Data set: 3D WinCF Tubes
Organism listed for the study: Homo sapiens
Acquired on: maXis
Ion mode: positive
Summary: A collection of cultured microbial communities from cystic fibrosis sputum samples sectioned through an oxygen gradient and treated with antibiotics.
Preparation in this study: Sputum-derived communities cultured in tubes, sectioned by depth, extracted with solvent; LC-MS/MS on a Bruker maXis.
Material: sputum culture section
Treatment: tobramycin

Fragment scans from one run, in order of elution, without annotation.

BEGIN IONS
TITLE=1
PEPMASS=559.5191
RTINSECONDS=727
132.9840 161
133.0849 197
162.0517 276
162.1048 166
175.1512 169
327.0246 177
405.3533 199
503.4635 213
557.4661 166
559.5192 999
END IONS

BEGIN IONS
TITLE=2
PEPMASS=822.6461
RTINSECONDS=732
118.1095 105
163.0983 100
189.1093 104
226.9564 105
359.2086 107
462.4774 99
548.8212 115
628.6286 95
726.5105 110
822.6500 999
END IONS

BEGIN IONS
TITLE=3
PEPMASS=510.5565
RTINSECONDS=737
254.2442 143
254.2809 284
256.2991 173
282.2849 125
282.3159 151
492.5441 162
506.5398 123
508.5379 301
508.5771 999
510.5592 449
END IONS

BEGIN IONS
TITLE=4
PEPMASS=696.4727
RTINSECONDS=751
76.0973 87
162.1022 78
176.0628 124
226.9550 82
311.3019 71
560.4998 999
561.5029 308
597.4915 77
632.5336 87
694.6223 170
END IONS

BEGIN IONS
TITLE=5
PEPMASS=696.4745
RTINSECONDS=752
142.9828 75
176.0633 71
177.1687 59
230.1471 60
560.5009 999
560.5591 55
561.5051 376
562.5107 77
563.5440 60
694.6295 108
END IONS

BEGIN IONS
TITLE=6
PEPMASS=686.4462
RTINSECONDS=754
182.1937 107
272.0156 108
283.2534 117
311.3056 114
317.2112 149
336.3676 132
495.5654 114
560.4980 999
561.5010 537
683.5400 128
END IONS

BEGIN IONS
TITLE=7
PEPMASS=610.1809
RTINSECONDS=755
221.0850 168
266.9967 248
281.0474 151
285.0089 239
299.0596 285
355.0684 999
356.0670 445
357.0689 276
415.0348 179
418.9903 168
END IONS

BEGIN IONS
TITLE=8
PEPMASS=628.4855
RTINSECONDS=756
101.0696 27
144.1060 25
191.0752 29
429.1613 29
560.4997 999
560.6125 42
561.4999 442
562.5016 104
575.5328 31
576.4918 39
END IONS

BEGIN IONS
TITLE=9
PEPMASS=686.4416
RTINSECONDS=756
115.0733 150
206.1785 182
317.2057 184
318.2165 164
336.3513 164
560.4348 148
560.4974 999
561.5008 465
562.5068 166
684.6129 162
END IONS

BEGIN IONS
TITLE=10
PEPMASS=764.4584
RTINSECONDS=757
75.9254 228
90.9752 552
158.9624 900
184.0727 358
186.1205 276
226.9525 999
560.4952 387
561.5006 263
562.4979 266
760.4775 266
END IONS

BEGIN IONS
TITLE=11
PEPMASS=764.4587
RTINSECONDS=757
90.9760 281
158.9638 999
164.0067 348
184.0705 544
226.9478 980
625.5133 244
627.5356 403
719.4433 238
760.4846 254
761.4708 321
END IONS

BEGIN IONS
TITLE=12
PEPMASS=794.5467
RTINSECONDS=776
130.0969 509
132.0998 413
495.2628 269
551.3247 322
607.3912 577
608.3990 430
608.5042 211
663.4517 999
664.4498 358
665.4623 271
END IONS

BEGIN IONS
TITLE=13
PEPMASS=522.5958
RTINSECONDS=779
124.0846 32
264.3074 26
270.3149 64
284.1707 26
300.9345 26
323.1730 26
482.5183 27
489.4026 30
520.5745 38
522.5953 999
END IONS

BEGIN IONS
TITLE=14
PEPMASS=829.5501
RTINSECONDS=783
148.0846 106
165.1126 611
165.1678 156
166.0978 999
167.1012 134
184.0726 142
264.2679 200
631.6355 165
648.6240 98
760.4803 228
END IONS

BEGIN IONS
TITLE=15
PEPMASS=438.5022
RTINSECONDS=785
175.0291 60
179.1105 54
186.2218 61
187.2268 54
200.2037 53
287.1578 50
307.1774 56
388.1283 55
433.1300 49
438.5034 999
END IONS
